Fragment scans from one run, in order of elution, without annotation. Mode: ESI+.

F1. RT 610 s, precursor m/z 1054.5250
782.570 | 100;
783.571 | 67;
723.496 | 33;
146.985 | 24;
599.495 | 18;
784.565 | 17;
724.504 | 11;
780.556 | 9;
600.511 | 9;
577.512 | 9;
850.538 | 9;
362.930 | 5;
851.577 | 5;
164.994 | 5;
832.592 | 5;
578.526 | 5;
724.370 | 4;
808.564 | 4;
725.490 | 4;
858.615 | 3;
146.961 | 3;
723.411 | 3

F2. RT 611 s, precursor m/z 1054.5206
782.571 | 100;
783.576 | 50;
723.496 | 21;
784.580 | 17;
599.508 | 14;
146.984 | 12;
724.487 | 10;
782.433 | 5;
785.565 | 5;
577.515 | 5;
600.514 | 5;
725.512 | 4;
783.448 | 4;
780.534 | 4;
850.553 | 4;
851.540 | 4;
850.513 | 4;
299.069 | 3;
832.558 | 3

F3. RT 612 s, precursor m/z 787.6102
184.075 | 100;
146.985 | 36;
578.519 | 10;
600.512 | 9;
724.502 | 8;
783.576 | 7;
601.513 | 6;
784.579 | 6;
185.077 | 6;
599.506 | 5;
579.524 | 5;
725.503 | 5;
148.987 | 3;
147.991 | 3

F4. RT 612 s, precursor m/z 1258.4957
782.565 | 100;
783.571 | 42;
832.578 | 27;
850.561 | 20;
784.588 | 15;
723.493 | 14;
851.558 | 14;
833.585 | 14;
782.445 | 14;
780.577 | 12;
599.512 | 12;
146.982 | 8;
810.582 | 7;
783.401 | 7;
851.479 | 6;
724.517 | 6;
918.514 | 6;
600.497 | 6;
824.500 | 6;
649.510 | 5;
832.470 | 5;
901.614 | 5

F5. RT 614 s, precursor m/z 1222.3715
782.576 | 100;
371.101 | 72;
783.571 | 69;
299.060 | 56;
355.064 | 51;
359.027 | 45;
832.589 | 43;
429.083 | 30;
373.098 | 28;
357.059 | 27;
833.580 | 25;
850.562 | 24;
430.089 | 20;
808.596 | 20;
723.497 | 19;
445.123 | 19;
356.073 | 18;
371.060 | 17;
782.438 | 16;
360.026 | 16;
223.061 | 16;
784.583 | 15;
448.109 | 14;
361.030 | 14;
146.987 | 13;
445.068 | 13;
374.086 | 13;
431.091 | 12

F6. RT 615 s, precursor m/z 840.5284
184.075 | 100;
146.985 | 81;
226.953 | 56;
782.575 | 53;
362.929 | 22;
599.503 | 20;
158.968 | 18;
723.493 | 17;
724.445 | 17;
783.581 | 16;
649.520 | 14;
430.909 | 13;
724.488 | 13;
577.516 | 13;
294.941 | 11;
838.643 | 11;
778.619 | 11;
600.507 | 11;
363.939 | 11;
577.478 | 9;
725.521 | 8;
164.997 | 8;
504.359 | 8;
778.563 | 7;
783.526 | 7;
655.555 | 7;
651.510 | 7;
599.406 | 7

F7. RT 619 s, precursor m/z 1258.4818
782.558 | 100;
783.574 | 66;
850.553 | 25;
851.551 | 23;
723.486 | 23;
833.591 | 18;
783.478 | 15;
832.583 | 15;
784.580 | 12;
780.545 | 11;
773.516 | 9;
785.561 | 9;
146.973 | 8;
834.575 | 8;
784.483 | 7;
724.501 | 7;
856.500 | 7;
810.583 | 7;
599.483 | 6;
841.551 | 6;
918.568 | 6;
290.892 | 6;
832.492 | 6;
1123.522 | 6;
809.539 | 5;
312.050 | 5;
650.509 | 5

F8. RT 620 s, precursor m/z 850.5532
782.568 | 100;
146.983 | 69;
723.495 | 51;
783.569 | 44;
599.502 | 43;
724.496 | 23;
577.513 | 19;
600.503 | 16;
784.574 | 16;
578.515 | 10;
725.501 | 6;
526.325 | 4;
158.964 | 3;
164.994 | 3;
785.570 | 3

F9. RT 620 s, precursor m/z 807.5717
184.074 | 100;
146.982 | 13;
625.518 | 6;
749.506 | 6;
782.559 | 6;
783.570 | 4;
750.519 | 3;
723.487 | 3;
773.520 | 3

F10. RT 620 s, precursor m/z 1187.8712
782.567 | 100;
783.562 | 29;
850.549 | 20;
832.575 | 19;
833.580 | 16;
851.561 | 12;
780.547 | 11;
784.558 | 9;
850.487 | 8;
723.471 | 5;
782.420 | 5;
918.570 | 5;
834.612 | 5;
724.506 | 5;
919.545 | 5;
184.075 | 5;
852.568 | 4;
773.543 | 4;
784.470 | 4;
808.582 | 4;
832.489 | 4;
806.517 | 3;
239.098 | 3;
809.554 | 3;
810.577 | 3;
900.580 | 3

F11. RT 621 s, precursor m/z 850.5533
782.570 | 100;
146.983 | 80;
723.491 | 52;
599.499 | 50;
783.573 | 44;
724.495 | 20;
577.516 | 19;
600.499 | 16;
784.582 | 14;
578.512 | 7;
164.994 | 6;
780.555 | 5;
725.500 | 5;
723.365 | 4;
467.248 | 3;
724.402 | 3

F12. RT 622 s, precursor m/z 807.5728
184.075 | 100;
146.984 | 11;
749.508 | 6;
782.563 | 6;
625.507 | 4;
750.517 | 4;
783.570 | 3;
599.497 | 3

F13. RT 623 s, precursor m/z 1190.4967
782.563 | 100;
783.570 | 49;
832.583 | 25;
723.497 | 20;
146.986 | 16;
724.497 | 15;
850.550 | 14;
784.552 | 13;
851.552 | 11;
780.551 | 9;
774.514 | 9;
833.566 | 9;
782.393 | 9;
599.487 | 8;
184.067 | 7;
773.522 | 6;
808.582 | 6;
834.595 | 5;
650.528 | 5;
649.532 | 4;
723.357 | 4;
783.431 | 4;
918.557 | 4;
810.586 | 4;
838.600 | 3;
852.551 | 3;
919.554 | 3;
756.559 | 3

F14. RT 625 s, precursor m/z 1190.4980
782.569 | 100;
783.571 | 42;
832.578 | 19;
723.500 | 18;
784.574 | 13;
850.563 | 11;
782.420 | 10;
724.494 | 9;
184.072 | 9;
833.580 | 8;
599.506 | 7;
773.524 | 6;
850.499 | 6;
780.552 | 5;
649.507 | 5;
810.585 | 5;
597.472 | 4;
784.635 | 4;
725.494 | 4;
146.985 | 4;
774.551 | 4;
784.489 | 4;
430.914 | 4;
146.962 | 4;
808.577 | 4;
600.490 | 4;
783.380 | 4;
723.402 | 3

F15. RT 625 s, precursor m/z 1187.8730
782.564 | 100;
783.570 | 67;
723.493 | 27;
832.596 | 20;
146.986 | 18;
850.559 | 16;
599.502 | 11;
833.604 | 11;
832.521 | 10;
851.509 | 9;
724.494 | 9;
782.408 | 9;
918.538 | 9;
834.572 | 8;
184.070 | 8;
784.562 | 7;
833.551 | 7;
783.458 | 6;
780.560 | 6;
773.505 | 6;
649.515 | 5;
773.548 | 5;
774.489 | 5;
809.593 | 5;
784.343 | 5;
146.967 | 5;
782.285 | 5;
599.434 | 4

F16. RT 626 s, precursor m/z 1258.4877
782.572 | 100;
783.573 | 76;
832.578 | 33;
850.554 | 32;
723.487 | 24;
833.585 | 15;
784.551 | 13;
724.502 | 12;
851.588 | 11;
783.459 | 11;
782.291 | 11;
834.585 | 10;
599.501 | 10;
849.544 | 9;
850.452 | 9;
851.496 | 8;
198.094 | 7;
780.575 | 7;
835.599 | 7;
919.533 | 7;
146.978 | 7;
810.603 | 6;
808.547 | 6;
724.369 | 5;
840.550 | 5;
853.572 | 5;
200.943 | 5;
725.504 | 5

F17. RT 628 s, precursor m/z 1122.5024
782.563 | 100;
850.559 | 48;
783.575 | 41;
851.559 | 20;
784.585 | 9;
918.533 | 9;
850.456 | 6;
852.536 | 6;
832.570 | 6;
723.496 | 6;
724.500 | 6;
780.553 | 6;
784.469 | 5;
784.527 | 5;
782.349 | 4;
851.386 | 4;
833.603 | 4;
782.289 | 4;
773.512 | 3;
852.584 | 3

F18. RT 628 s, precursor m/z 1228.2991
782.564 | 100;
783.568 | 57;
1228.295 | 56;
1226.315 | 47;
1225.295 | 45;
832.599 | 30;
784.571 | 16;
723.476 | 14;
850.520 | 13;
833.582 | 13;
808.573 | 13;
146.981 | 11;
856.566 | 10;
850.567 | 9;
773.469 | 8;
782.438 | 8;
226.949 | 8;
184.065 | 7;
1226.136 | 7;
809.586 | 7;
599.486 | 7;
783.330 | 6;
724.500 | 6;
780.501 | 6;
540.911 | 6;
649.510 | 6;
851.568 | 6;
858.600 | 6

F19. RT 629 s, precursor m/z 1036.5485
832.578 | 100;
833.590 | 50;
782.573 | 33;
649.507 | 25;
773.499 | 21;
146.984 | 19;
783.561 | 19;
226.947 | 18;
834.593 | 15;
774.518 | 14;
832.454 | 13;
600.494 | 12;
723.493 | 12;
650.521 | 12;
184.080 | 10;
362.920 | 10;
724.485 | 10;
900.574 | 9;
774.437 | 9;
773.431 | 8;
774.574 | 7;
784.597 | 7;
488.884 | 6;
627.524 | 6;
773.335 | 6;
782.458 | 6;
498.923 | 6;
836.643 | 6

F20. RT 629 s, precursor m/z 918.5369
782.560 | 100;
146.982 | 63;
783.566 | 46;
723.485 | 39;
599.498 | 36;
724.492 | 24;
600.498 | 13;
577.522 | 12;
577.489 | 10;
578.518 | 7;
784.558 | 6;
782.423 | 6;
725.507 | 5;
164.994 | 4;
597.475 | 4;
601.496 | 4;
226.954 | 4

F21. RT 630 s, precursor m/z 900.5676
832.580 | 100;
146.983 | 66;
649.509 | 62;
773.503 | 49;
833.578 | 49;
650.510 | 37;
774.507 | 27;
832.502 | 20;
226.951 | 20;
216.918 | 12;
834.559 | 11;
627.529 | 9;
775.504 | 9;
833.445 | 9;
628.540 | 9;
834.618 | 8;
362.932 | 6;
782.579 | 6;
649.385 | 6;
651.520 | 6;
420.871 | 6;
469.264 | 6;
336.934 | 6;
577.501 | 5;
651.451 | 5;
203.182 | 5;
625.506 | 5;
724.504 | 5

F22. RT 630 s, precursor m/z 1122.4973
782.562 | 100;
783.566 | 61;
850.551 | 42;
851.548 | 23;
782.476 | 21;
784.592 | 19;
832.580 | 11;
918.525 | 11;
724.490 | 9;
833.580 | 9;
226.953 | 8;
723.489 | 8;
783.451 | 8;
780.543 | 8;
986.528 | 7;
808.575 | 7;
723.460 | 7;
919.528 | 7;
784.478 | 6;
833.539 | 5;
850.428 | 5;
848.545 | 5;
782.362 | 4;
783.374 | 4;
852.547 | 4;
782.270 | 4;
781.482 | 4;
850.387 | 4

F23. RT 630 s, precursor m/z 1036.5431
832.583 | 100;
833.575 | 35;
782.560 | 34;
773.499 | 24;
649.516 | 19;
832.477 | 15;
774.482 | 14;
833.498 | 14;
146.983 | 13;
783.555 | 13;
599.510 | 12;
834.581 | 11;
774.523 | 9;
336.925 | 9;
627.543 | 8;
430.892 | 7;
226.940 | 7;
724.487 | 6;
723.492 | 6;
362.904 | 6;
832.386 | 6;
469.363 | 5;
184.073 | 5;
216.921 | 5;
835.558 | 4;
270.972 | 4;
469.133 | 4;
651.550 | 4

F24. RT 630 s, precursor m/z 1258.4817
782.568 | 100;
783.560 | 47;
832.585 | 27;
850.555 | 23;
850.530 | 21;
784.569 | 19;
851.561 | 17;
833.589 | 15;
723.502 | 11;
724.491 | 9;
833.537 | 9;
851.519 | 9;
782.437 | 8;
808.583 | 8;
850.406 | 8;
832.515 | 8;
918.540 | 7;
146.979 | 7;
773.508 | 7;
226.954 | 7;
599.488 | 6;
783.453 | 6;
856.588 | 6;
723.432 | 6;
852.583 | 6;
784.518 | 6;
780.535 | 5;
430.881 | 5

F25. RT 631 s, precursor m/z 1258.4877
782.563 | 100;
783.563 | 51;
832.574 | 31;
783.511 | 29;
850.526 | 27;
850.564 | 27;
723.492 | 20;
851.568 | 12;
784.551 | 11;
851.462 | 10;
634.855 | 9;
833.558 | 9;
809.561 | 8;
783.427 | 7;
809.602 | 7;
146.979 | 7;
918.581 | 6;
773.503 | 6;
808.545 | 6;
1054.509 | 6;
724.497 | 6;
858.611 | 5;
780.556 | 5;
774.414 | 5;
795.813 | 5;
833.637 | 5;
430.921 | 5;
810.636 | 5

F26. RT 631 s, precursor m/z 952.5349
782.572 | 100;
783.575 | 44;
850.562 | 24;
723.487 | 17;
226.951 | 17;
784.540 | 13;
724.504 | 9;
566.883 | 7;
312.038 | 7;
780.539 | 7;
545.276 | 6;
474.911 | 6;
782.401 | 6;
851.525 | 6;
362.915 | 6;
744.983 | 5

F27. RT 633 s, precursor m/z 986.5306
782.566 | 100;
783.571 | 48;
723.492 | 33;
146.983 | 31;
599.500 | 21;
724.489 | 16;
784.565 | 14;
600.496 | 11;
850.551 | 8;
577.508 | 7;
782.434 | 7;
226.953 | 5;
780.539 | 5;
851.541 | 5;
773.518 | 5;
578.514 | 4;
600.419 | 4;
599.371 | 3

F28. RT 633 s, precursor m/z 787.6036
184.074 | 100;
146.984 | 33;
578.523 | 10;
724.495 | 9;
784.574 | 9;
600.491 | 9;
783.572 | 8;
185.076 | 5;
601.509 | 5;
579.518 | 5;
725.482 | 4;
147.985 | 3

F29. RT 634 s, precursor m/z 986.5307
782.569 | 100;
783.576 | 42;
146.984 | 28;
723.500 | 26;
599.504 | 21;
724.500 | 15;
784.581 | 11;
600.516 | 7;
850.543 | 7;
600.484 | 6;
577.511 | 6;
784.526 | 6;
780.551 | 4;
226.956 | 4;
430.921 | 3;
781.563 | 3;
265.247 | 3

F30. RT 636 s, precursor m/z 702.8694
226.953 | 100;
184.077 | 25;
158.963 | 19;
294.938 | 6;
362.931 | 5;
362.910 | 4;
226.878 | 4;
228.954 | 3

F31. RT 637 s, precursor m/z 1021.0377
782.576 | 100;
783.579 | 37;
226.958 | 28;
850.575 | 22;
850.528 | 19;
851.557 | 17;
784.577 | 15;
832.621 | 12;
723.503 | 11;
782.340 | 10;
362.925 | 9;
781.537 | 9;
298.017 | 9;
723.454 | 8;
808.587 | 8;
782.459 | 8;
749.566 | 7;
852.627 | 7;
782.392 | 7;
566.886 | 7;
809.595 | 6;
328.935 | 6;
953.729 | 6;
648.745 | 6;
626.539 | 6

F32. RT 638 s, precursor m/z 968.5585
649.521 | 100;
832.577 | 97;
833.578 | 47;
146.982 | 44;
650.523 | 35;
773.522 | 34;
774.527 | 20;
782.572 | 19;
226.949 | 18;
651.516 | 16;
649.468 | 14;
834.600 | 14;
627.545 | 13;
833.483 | 10;
834.559 | 10;
782.523 | 10;
341.318 | 9;
784.586 | 9;
774.435 | 9;
783.569 | 8;
774.322 | 8;
775.501 | 8;
836.684 | 8;
119.093 | 8;
832.373 | 8;
725.487 | 8;
723.485 | 7;
336.929 | 7

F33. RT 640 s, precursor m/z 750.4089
709.382 | 100;
711.380 | 49;
710.385 | 38;
712.385 | 14;
750.408 | 8;
226.936 | 6;
226.953 | 6;
158.969 | 5;
693.359 | 5;
695.335 | 4;
184.064 | 4;
653.334 | 4;
712.303 | 4;
200.951 | 3

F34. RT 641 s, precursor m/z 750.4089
709.379 | 100;
711.383 | 49;
710.386 | 47;
712.375 | 14;
709.249 | 9;
184.077 | 7;
711.275 | 6;
226.953 | 5;
713.405 | 4;
750.408 | 4;
694.336 | 4;
216.913 | 3;
270.974 | 3

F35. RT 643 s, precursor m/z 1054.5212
782.568 | 100;
783.572 | 47;
850.543 | 20;
784.571 | 16;
851.552 | 12;
723.483 | 7;
918.546 | 6;
918.510 | 6;
784.493 | 5;
780.562 | 5;
226.952 | 4;
782.358 | 4;
724.485 | 4;
832.551 | 4;
832.598 | 3;
783.431 | 3

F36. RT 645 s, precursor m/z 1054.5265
782.569 | 100;
783.568 | 60;
146.983 | 28;
723.492 | 24;
784.579 | 12;
850.565 | 11;
599.504 | 9;
724.510 | 8;
780.565 | 8;
782.426 | 8;
226.951 | 7;
850.519 | 7;
833.598 | 7;
577.524 | 6;
599.446 | 5;
851.555 | 5;
600.495 | 5;
832.592 | 5;
781.560 | 5;
780.505 | 5;
808.596 | 5

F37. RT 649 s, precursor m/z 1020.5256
782.560 | 100;
783.568 | 40;
782.459 | 20;
850.563 | 19;
783.511 | 16;
832.591 | 13;
723.483 | 10;
784.566 | 10;
430.911 | 9;
832.537 | 8;
498.889 | 8;
146.986 | 8;
595.199 | 8;
783.364 | 7;
809.595 | 7;
808.598 | 7;
336.925 | 7;
850.505 | 7;
808.554 | 6;
295.261 | 6;
540.892 | 6;
780.543 | 6;
782.392 | 6;
851.573 | 6;
771.873 | 6;
829.953 | 6;
610.897 | 6;
723.288 | 5

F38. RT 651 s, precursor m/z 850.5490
782.560 | 100;
146.982 | 79;
723.488 | 58;
783.570 | 51;
599.497 | 51;
724.478 | 22;
577.516 | 18;
600.497 | 17;
784.577 | 8;
577.438 | 7;
725.500 | 7;
578.512 | 7;
164.994 | 6;
467.250 | 5;
721.477 | 5;
601.510 | 5;
578.467 | 4;
785.584 | 4;
239.230 | 4

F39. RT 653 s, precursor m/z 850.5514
782.558 | 100;
146.983 | 84;
723.495 | 52;
783.569 | 51;
599.495 | 38;
724.489 | 23;
577.514 | 19;
600.500 | 13;
784.574 | 12;
578.515 | 8;
782.418 | 6;
599.414 | 5;
784.516 | 5;
725.492 | 5;
601.504 | 4;
780.544 | 4;
467.242 | 3;
599.370 | 3;
164.994 | 3

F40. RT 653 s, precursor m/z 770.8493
184.074 | 100;
226.949 | 90;
146.984 | 19;
158.965 | 17;
185.079 | 15;
362.924 | 14;
430.913 | 11;
294.940 | 9;
599.507 | 4;
724.488 | 4;
577.519 | 4;
709.481 | 3;
585.472 | 3;
756.536 | 3;
760.561 | 3

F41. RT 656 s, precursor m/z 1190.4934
782.563 | 100;
783.569 | 46;
832.585 | 21;
784.574 | 18;
782.469 | 18;
850.559 | 18;
833.585 | 15;
146.984 | 10;
723.495 | 10;
850.494 | 9;
184.073 | 9;
851.561 | 8;
226.945 | 8;
780.562 | 7;
599.508 | 6;
919.528 | 6;
809.584 | 6;
783.433 | 5;
773.477 | 5;
918.561 | 4;
835.561 | 4;
785.554 | 4;
723.436 | 4;
918.522 | 4;
649.513 | 4;
724.505 | 4;
577.512 | 4;
834.587 | 4

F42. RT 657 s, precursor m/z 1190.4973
782.566 | 100;
783.567 | 46;
850.557 | 16;
723.498 | 12;
784.578 | 11;
833.598 | 10;
832.583 | 10;
724.502 | 9;
184.078 | 8;
851.568 | 7;
850.478 | 6;
833.547 | 5;
782.426 | 5;
599.519 | 5;
784.514 | 5;
852.573 | 5;
782.349 | 4;
919.553 | 4;
834.565 | 4;
780.514 | 4;
600.506 | 4;
918.569 | 4;
774.501 | 4;
783.393 | 4;
784.461 | 4;
773.419 | 4;
785.561 | 4;
773.529 | 3

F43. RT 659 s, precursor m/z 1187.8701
782.564 | 100;
783.573 | 37;
850.560 | 31;
832.594 | 25;
780.570 | 11;
851.564 | 9;
918.564 | 8;
833.596 | 8;
723.502 | 7;
783.438 | 7;
784.532 | 7;
1122.497 | 5;
723.477 | 5;
851.468 | 5;
808.581 | 5;
1054.540 | 3;
986.540 | 3;
756.553 | 3;
1098.409 | 3

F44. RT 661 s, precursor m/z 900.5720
832.580 | 100;
649.516 | 75;
146.983 | 72;
833.586 | 70;
773.503 | 45;
650.523 | 40;
774.510 | 37;
226.951 | 35;
627.527 | 24;
650.492 | 24;
834.603 | 17;
651.522 | 13;
775.496 | 11;
200.950 | 11;
832.405 | 11;
782.559 | 11;
164.991 | 11;
774.458 | 11;
430.914 | 10;
469.349 | 10;
649.411 | 9;
420.882 | 9;
270.973 | 8;
362.926 | 8;
599.493 | 8;
341.289 | 8;
158.954 | 7;
147.981 | 7

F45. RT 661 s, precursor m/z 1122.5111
782.566 | 100;
783.573 | 46;
850.561 | 39;
851.561 | 24;
784.577 | 9;
832.590 | 7;
780.547 | 7;
918.522 | 6;
852.542 | 6;
833.579 | 6;
783.444 | 6;
808.590 | 4;
782.372 | 4;
919.554 | 4;
724.488 | 3;
850.650 | 3;
987.541 | 3;
850.342 | 3;
146.984 | 3;
226.958 | 3

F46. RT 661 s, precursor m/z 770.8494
226.953 | 100;
184.076 | 67;
146.984 | 13;
362.928 | 9;
158.965 | 8;
577.522 | 6;
599.502 | 6;
294.927 | 5;
184.034 | 4;
185.082 | 4;
430.888 | 4;
156.988 | 3

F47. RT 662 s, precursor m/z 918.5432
782.570 | 100;
146.982 | 52;
723.496 | 42;
599.498 | 41;
783.570 | 40;
577.516 | 12;
600.503 | 12;
724.491 | 10;
784.575 | 9;
725.489 | 6;
578.513 | 6;
146.952 | 6;
782.405 | 4;
600.440 | 4;
780.551 | 4;
721.498 | 4;
226.951 | 4;
832.566 | 3;
850.676 | 3;
850.549 | 3

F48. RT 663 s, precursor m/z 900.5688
832.583 | 100;
649.508 | 75;
146.983 | 67;
773.515 | 63;
833.590 | 45;
650.524 | 44;
226.942 | 30;
774.513 | 29;
627.548 | 25;
833.507 | 15;
650.483 | 14;
834.591 | 13;
649.431 | 11;
628.537 | 10;
469.369 | 9;
832.421 | 8;
336.923 | 8;
775.504 | 8;
773.394 | 7;
783.571 | 7;
649.385 | 7;
489.222 | 7;
176.061 | 7;
784.528 | 6;
782.588 | 6;
270.969 | 6;
184.080 | 6;
651.551 | 6

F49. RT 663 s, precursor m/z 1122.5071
782.568 | 100;
783.572 | 44;
723.485 | 13;
850.555 | 13;
784.564 | 12;
146.983 | 9;
851.566 | 9;
599.506 | 6;
226.953 | 5;
832.577 | 4;
850.470 | 4;
833.603 | 4;
725.515 | 3

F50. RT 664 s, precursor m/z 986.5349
782.565 | 100;
783.571 | 39;
723.495 | 28;
599.502 | 26;
146.983 | 24;
724.501 | 16;
784.582 | 14;
600.515 | 9;
577.516 | 7;
850.563 | 7;
725.490 | 7;
780.557 | 6;
784.533 | 5;
226.948 | 5;
599.433 | 4;
851.594 | 4;
782.368 | 3

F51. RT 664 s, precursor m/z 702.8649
226.949 | 100;
158.963 | 19;
294.936 | 12;
184.071 | 12;
362.928 | 5;
176.073 | 5;
430.909 | 4

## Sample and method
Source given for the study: animalia
MS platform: maXis
Preparation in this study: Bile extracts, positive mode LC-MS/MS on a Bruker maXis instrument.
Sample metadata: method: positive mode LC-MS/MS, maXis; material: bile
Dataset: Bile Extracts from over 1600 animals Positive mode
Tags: Bile Acids, Animals, Bile Salts
